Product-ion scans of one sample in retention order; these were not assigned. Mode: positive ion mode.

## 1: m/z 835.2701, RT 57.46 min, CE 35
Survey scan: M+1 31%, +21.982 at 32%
strong (>30%): 271.0923 519.1584
medium (5-30%): 272.0998 433.1553 520.1843 587.3636
weak (<5%): 313.1429 475.1892 817.2465

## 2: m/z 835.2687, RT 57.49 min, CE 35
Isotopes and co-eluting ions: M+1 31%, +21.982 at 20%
strong (>30%): 271.0818 519.1549
medium (5-30%): 272.1060 433.1719 520.1496 587.2928
weak (<5%): 475.2314 588.2453 749.2669 817.3823

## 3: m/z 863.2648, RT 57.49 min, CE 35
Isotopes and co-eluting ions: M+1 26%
strong (>30%): 301.1732 549.2355
medium (5-30%): 286.1351 463.1365 505.1955 615.3681
weak (<5%): 257.9882 519.1717 531.0759 845.4019

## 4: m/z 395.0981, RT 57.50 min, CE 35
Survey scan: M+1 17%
strong (>30%): 146.8982 147.9945
medium (5-30%): 118.9381 291.0625 292.2048 377.2307 378.2167
weak (<5%): 120.0050 126.9611 165.1781 165.9456

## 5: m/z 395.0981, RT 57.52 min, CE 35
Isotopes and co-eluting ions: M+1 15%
strong (>30%): 146.9783
medium (5-30%): 291.1618 377.2563
weak (<5%): 118.9777 126.9892 165.0204 231.0755

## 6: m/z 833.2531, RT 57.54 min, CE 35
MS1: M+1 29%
strong (>30%): 271.0633 519.0790
medium (5-30%): 301.1326 302.2685 520.2390 585.3932
weak (<5%): 272.1236 313.2396 349.2172 433.1860 475.3622 489.3143 567.2648 583.7518 615.4355 815.3193 820.9563

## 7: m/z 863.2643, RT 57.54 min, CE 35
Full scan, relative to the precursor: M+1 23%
strong (>30%): 301.0764 549.2145
medium (5-30%): 286.1259 463.0944 615.2205
weak (<5%): 258.1216 505.1536

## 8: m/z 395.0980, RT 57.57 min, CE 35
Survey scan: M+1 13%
strong (>30%): 146.9237
medium (5-30%): 291.0901 377.3002
weak (<5%): 118.9546 165.0108 231.1013 376.4638

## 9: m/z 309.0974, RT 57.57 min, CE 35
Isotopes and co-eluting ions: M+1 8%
strong (>30%): 146.9671 291.2529
medium (5-30%): 165.0192 213.1723 273.2585 290.2960
weak (<5%): 249.2147 263.1419 265.2549

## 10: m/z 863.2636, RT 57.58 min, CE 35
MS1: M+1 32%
strong (>30%): 301.1768 549.1634
medium (5-30%): 286.1312 463.0923 615.3565
weak (<5%): 505.1870 844.8790

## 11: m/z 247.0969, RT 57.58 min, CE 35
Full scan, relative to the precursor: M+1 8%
strong (>30%): 174.9753 229.0351

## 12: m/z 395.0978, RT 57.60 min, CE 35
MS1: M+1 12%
strong (>30%): 146.9701
medium (5-30%): 291.1640 377.3204
weak (<5%): 118.9987 126.9796 165.0528 231.1590 376.7014

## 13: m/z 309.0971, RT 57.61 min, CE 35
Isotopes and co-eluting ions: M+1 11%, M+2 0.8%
strong (>30%): 146.9394 291.1464
medium (5-30%): 165.0924
weak (<5%): 127.0746 137.0551 203.0513 213.1059 263.2313 267.1199 273.2500

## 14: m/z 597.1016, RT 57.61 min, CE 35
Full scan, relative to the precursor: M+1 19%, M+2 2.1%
strong (>30%): 433.0722 553.1891 579.3692
medium (5-30%): 302.2108 339.3577 389.0844 511.1629 514.4025 552.5411 569.3273 578.6605
weak (<5%): 223.1286 271.2813 283.1877 299.2473 300.8323 353.1797 429.1793 433.7325 451.1651 497.5670 498.5224 499.2473 530.8837 535.3365 561.3390 571.5584 572.3141

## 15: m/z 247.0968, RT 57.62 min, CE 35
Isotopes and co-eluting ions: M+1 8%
strong (>30%): 174.9709 229.0154

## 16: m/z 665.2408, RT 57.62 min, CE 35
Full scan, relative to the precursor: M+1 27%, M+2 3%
strong (>30%): 615.2641 633.2697 647.2425
medium (5-30%): 614.4254 632.3533 646.4352
weak (<5%): 621.2447

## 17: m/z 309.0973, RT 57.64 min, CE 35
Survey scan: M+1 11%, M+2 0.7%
strong (>30%): 146.9321
medium (5-30%): 291.1452
weak (<5%): 165.0059 213.1987 273.2059

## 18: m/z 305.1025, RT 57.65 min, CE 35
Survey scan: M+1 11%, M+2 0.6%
strong (>30%): 202.9873

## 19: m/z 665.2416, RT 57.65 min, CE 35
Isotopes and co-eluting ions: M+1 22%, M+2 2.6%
strong (>30%): 615.3054 633.3311 647.3521
medium (5-30%): 632.4014 646.4799
weak (<5%): 614.2415 621.3162

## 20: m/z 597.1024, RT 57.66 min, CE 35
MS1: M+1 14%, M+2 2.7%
strong (>30%): 433.1284 553.1902 569.3372 579.3157
medium (5-30%): 301.1385 302.2444 339.2270 389.1079 511.2429 514.3730 535.3268 551.2623 568.0500 578.5076 580.6186
weak (<5%): 185.2113 203.2550 257.3078 283.3054 311.1842 445.2927 450.9464 455.6813 465.2236 541.1683 552.5415 561.8058 587.1169

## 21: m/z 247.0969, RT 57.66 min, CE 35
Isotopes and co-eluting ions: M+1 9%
strong (>30%): 175.0032 229.0753

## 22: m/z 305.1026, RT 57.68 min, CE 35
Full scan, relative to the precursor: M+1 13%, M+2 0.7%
strong (>30%): 203.0028

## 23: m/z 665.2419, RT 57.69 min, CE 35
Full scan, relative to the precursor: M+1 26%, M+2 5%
strong (>30%): 615.2744 633.3524 647.2726
medium (5-30%): 632.3585 646.3770
weak (<5%): 614.2800 621.3185

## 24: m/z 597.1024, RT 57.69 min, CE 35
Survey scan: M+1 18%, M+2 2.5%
strong (>30%): 433.1321 553.2018
medium (5-30%): 257.0377 301.2437 389.1561 551.2741 569.3578 578.4008 579.2925
weak (<5%): 223.2635 229.0906 272.1620 299.2244 339.2598 437.3556 440.6515 449.2449 464.2380 492.0607 493.2971 495.1337 510.2820 511.2225 514.6805 515.3862 537.4665 552.1022 561.2294

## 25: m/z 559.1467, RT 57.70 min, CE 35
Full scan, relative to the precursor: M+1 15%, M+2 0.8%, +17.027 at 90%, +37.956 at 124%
strong (>30%): 541.1532
medium (5-30%): 393.9988 395.3578 396.3017 413.3445 433.4099 437.3474 454.2862 455.1188 476.9242 485.3637 490.1796 499.3904 515.1272 549.1639 550.1339
weak (<5%): 209.2549 222.9765 277.1208 356.2378 409.2459 428.4861 466.0942 470.5397 493.4951 501.3320 519.2066 522.4984

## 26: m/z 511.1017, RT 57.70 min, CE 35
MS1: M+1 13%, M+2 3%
strong (>30%): 347.1639 492.9376 493.5712
medium (5-30%): 163.0361 203.1304 237.0280 343.3662 353.7103 364.7636 386.2058 414.0341 452.6591 465.1321 480.3926 481.1238 494.4782
weak (<5%): 183.1736 262.1987 379.4526 409.3549 425.2310 447.9673 450.7916 509.2958

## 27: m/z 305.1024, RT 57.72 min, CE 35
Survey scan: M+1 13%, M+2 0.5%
strong (>30%): 202.9845

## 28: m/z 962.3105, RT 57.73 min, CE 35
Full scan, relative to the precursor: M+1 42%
strong (>30%): 302.2545 321.3163 519.4583 616.5666 799.5754 886.2093 918.1648 929.1878 931.2158 944.7756
medium (5-30%): 270.9016 511.2993 520.3339 695.2095 858.1391

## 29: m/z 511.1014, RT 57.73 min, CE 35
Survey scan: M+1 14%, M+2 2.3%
strong (>30%): 347.0695 493.2509
medium (5-30%): 197.1375 271.9314 306.9677 318.2614 320.9408 322.8997 327.2809 332.1038 356.3964 365.2199 366.3632 385.3395 395.2567 437.4039 438.2438 443.2809 449.3441 467.2065 479.2875 492.3020
weak (<5%): 179.0055 301.3216 317.1873 341.3625 482.2520 483.4085

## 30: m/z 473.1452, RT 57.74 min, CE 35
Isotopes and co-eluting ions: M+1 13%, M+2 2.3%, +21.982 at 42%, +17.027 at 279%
strong (>30%): 427.0942 455.3957
medium (5-30%): 158.8752 162.0496 220.2328 247.2237 261.2215 281.1251 298.2294 319.3775 329.3395 335.2365 343.2508 349.2596 351.4010 395.1338 399.4672 410.1496 412.8772 417.4023 429.5104 453.2078 463.9229
weak (<5%): 296.6861 311.2171 339.4136 358.3466 383.2463

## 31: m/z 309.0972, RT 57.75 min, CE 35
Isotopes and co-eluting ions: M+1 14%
strong (>30%): 147.0174 148.0195 291.2737 292.2568
medium (5-30%): 99.0495 165.1334 179.9588 181.0400 230.2627 263.3060 268.1374 274.3133 301.3334
weak (<5%): 99.8585 152.9902 171.0766 193.1243 204.0113 216.1564 224.2054 224.9307 227.2217 231.1531 241.2166 245.0019 249.2250 250.9298 267.1736

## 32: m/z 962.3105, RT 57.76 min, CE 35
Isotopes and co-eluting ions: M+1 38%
strong (>30%): 519.2668 713.5823 943.5036
medium (5-30%): 323.2908 446.5445 483.0712 674.5770 782.1514 799.3743 800.7018 811.0626

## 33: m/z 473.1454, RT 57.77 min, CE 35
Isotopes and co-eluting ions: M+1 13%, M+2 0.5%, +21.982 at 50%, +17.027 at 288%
strong (>30%): 455.3233
medium (5-30%): 277.0630 309.2651 339.2126 414.3755 418.2119 424.5074 437.3523 445.1547 454.6894 456.1905 459.2889
weak (<5%): 239.1527 246.8489 296.9065 327.0145 440.2076

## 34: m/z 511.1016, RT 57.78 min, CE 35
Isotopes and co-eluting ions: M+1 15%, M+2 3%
strong (>30%): 347.1602
medium (5-30%): 203.1050 379.3853 451.3966 466.4690 467.2082 479.2711 492.3754 493.3284
weak (<5%): 191.9982 222.8948 236.9862 265.1785 327.3821 331.3123 339.2435 345.1224 353.2220 377.9958 425.1622 449.4387 453.2314 469.1395 483.3036 496.1775 501.3476

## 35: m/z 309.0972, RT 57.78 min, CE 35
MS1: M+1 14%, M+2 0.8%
strong (>30%): 147.0138 148.0276 291.1866 292.1533
medium (5-30%): 226.2447 235.0391 269.1793 274.0789
weak (<5%): 104.8945 131.0167 136.8554 149.0323 162.2096 193.0019 206.1850 208.9394 217.0992 232.1067 232.9982 244.8922 247.1660 264.1685 265.2547 280.0719 293.2366 293.9861 297.2519 301.2389

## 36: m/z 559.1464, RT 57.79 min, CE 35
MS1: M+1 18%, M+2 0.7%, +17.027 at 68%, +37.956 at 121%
strong (>30%): 540.3181 541.3251
medium (5-30%): 262.1526 273.1273 294.0585 311.3558 345.4233 377.0235 395.0360 401.4519 403.0824 404.4384 421.0512 426.4873 437.3085 455.0992 465.4370 480.3529 483.1981 498.2703 503.6116 506.8898 513.3705 515.3386 531.0728 539.3513 544.5300 549.5799

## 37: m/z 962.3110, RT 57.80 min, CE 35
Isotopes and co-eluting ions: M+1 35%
strong (>30%): 519.2588 943.4343
medium (5-30%): 394.2874 523.0076 603.3408 605.1027 618.4406 645.1448 648.0883 781.4537 795.5590 799.6514 829.6774 837.1243 915.5176 926.0472 929.4710

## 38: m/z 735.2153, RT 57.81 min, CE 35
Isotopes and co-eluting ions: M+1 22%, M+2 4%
strong (>30%): 271.0645 519.1539
medium (5-30%): 649.1834
weak (<5%): 433.1162 475.2294 487.2678 501.1922 717.3678

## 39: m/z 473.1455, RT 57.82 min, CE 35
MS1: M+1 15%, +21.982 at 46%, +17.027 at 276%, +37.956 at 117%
strong (>30%): 309.3607 409.3965 427.3745 437.2333 454.3614 455.2819
medium (5-30%): 175.0703 188.8748 237.2163 247.2783 267.1395 287.1075 299.1353 304.0252 321.1601 326.3923 328.3813 381.4254 391.3872 417.2762 419.4302 429.5114 431.4072 448.8211

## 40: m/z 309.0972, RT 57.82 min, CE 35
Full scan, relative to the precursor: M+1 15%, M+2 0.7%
strong (>30%): 147.0095 148.0099 292.1906
medium (5-30%): 165.9947 236.9643 269.2193 301.0181
weak (<5%): 122.1456 134.9589 148.8813 157.1710 163.1348 172.9246 175.1508 180.8193 189.9757 204.2424 211.1513 213.1442 242.1584 264.0135 265.0610 266.1212 268.2902 279.1827 282.1322 289.1946 290.2297

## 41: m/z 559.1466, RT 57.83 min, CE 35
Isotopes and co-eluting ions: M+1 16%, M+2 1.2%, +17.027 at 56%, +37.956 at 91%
strong (>30%): 395.1006 515.3910 541.2142
medium (5-30%): 167.0616 186.9232 190.9008 215.0708 230.9296 265.1337 281.2453 291.1875 310.3755 352.4214 396.3696 397.2124 415.2985 453.4930 471.2334 473.0582 498.5460 509.5051 513.0095 517.2133 522.4849 527.8300 531.3316 538.1832 540.4625

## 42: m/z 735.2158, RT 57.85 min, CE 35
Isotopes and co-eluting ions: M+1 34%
strong (>30%): 271.0812 519.1519
medium (5-30%): 433.1104 649.2018
weak (<5%): 475.2472 487.3079 501.2791 717.3426

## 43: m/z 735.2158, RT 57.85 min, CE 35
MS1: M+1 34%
strong (>30%): 271.0960 519.1654
medium (5-30%): 272.1253 520.1249 649.1366
weak (<5%): 433.1804 475.1843 487.2384 717.1699

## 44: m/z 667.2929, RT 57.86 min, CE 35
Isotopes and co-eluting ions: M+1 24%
strong (>30%): 635.3251
medium (5-30%): 451.2656 477.3511 495.1271 509.2120 591.3379 599.2988 617.3178 631.2130 634.4206 648.2172 649.3434
weak (<5%): 403.3328 435.2653 517.1125 607.2044 616.2496

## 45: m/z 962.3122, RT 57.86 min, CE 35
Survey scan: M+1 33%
strong (>30%): 519.3520 732.5668 800.6100 932.6540 944.4541 945.4648

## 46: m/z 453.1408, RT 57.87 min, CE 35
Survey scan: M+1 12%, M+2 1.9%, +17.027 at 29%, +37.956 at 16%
strong (>30%): 146.9897 435.3405
medium (5-30%): 237.0448 291.1681 309.2841 314.3905 333.1687 348.0264 351.1108 375.1693 391.3807 394.1494 407.4287 408.3853 409.4700 411.4006 417.2398 434.5282 437.0176 449.8279
weak (<5%): 255.0143 418.9744

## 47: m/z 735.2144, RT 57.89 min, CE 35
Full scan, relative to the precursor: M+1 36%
strong (>30%): 271.0757 519.1403
medium (5-30%): 272.1100 520.1481 649.1563
weak (<5%): 433.1049 475.1636 487.2173 501.2593

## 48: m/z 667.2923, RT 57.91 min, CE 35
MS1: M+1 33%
strong (>30%): 635.2812
medium (5-30%): 451.2785 477.2241 495.1148 509.2324 617.2791 631.2733 636.3560
weak (<5%): 403.2582 510.2177 591.2654 599.3303 607.2518 618.3553 649.2778

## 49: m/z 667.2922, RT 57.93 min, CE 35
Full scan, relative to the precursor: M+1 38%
strong (>30%): 635.3029
medium (5-30%): 451.3135 477.1666 495.1757 509.2933 599.2344 617.4082 631.4061 634.5281
weak (<5%): 403.1832 508.5236 591.4734 607.3898 616.4227 648.2543 649.2657

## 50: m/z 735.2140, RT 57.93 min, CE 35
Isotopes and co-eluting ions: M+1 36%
strong (>30%): 271.1348 519.1596
medium (5-30%): 272.1364 520.1903 649.1758
weak (<5%): 433.1326 475.1743 487.2343 501.2180 717.1625

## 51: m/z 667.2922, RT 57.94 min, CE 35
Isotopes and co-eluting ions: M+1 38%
strong (>30%): 635.3077
medium (5-30%): 451.2911 477.2339 495.1305 509.2305 617.2643 631.2668 636.2720
weak (<5%): 403.2538 591.2854 599.3036 607.3017 649.2560

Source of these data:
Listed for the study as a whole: Petroselinum crispum, blank sample
Acquired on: LTQ-FT (Thermo Fisher Scientific)
This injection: treatment: cultivation shelf grown, 15N labeled; cultivar: Paramount; organism: Petroselinum crispum; tissue: shoot
Data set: LC-MS analysis of parsley
Accession: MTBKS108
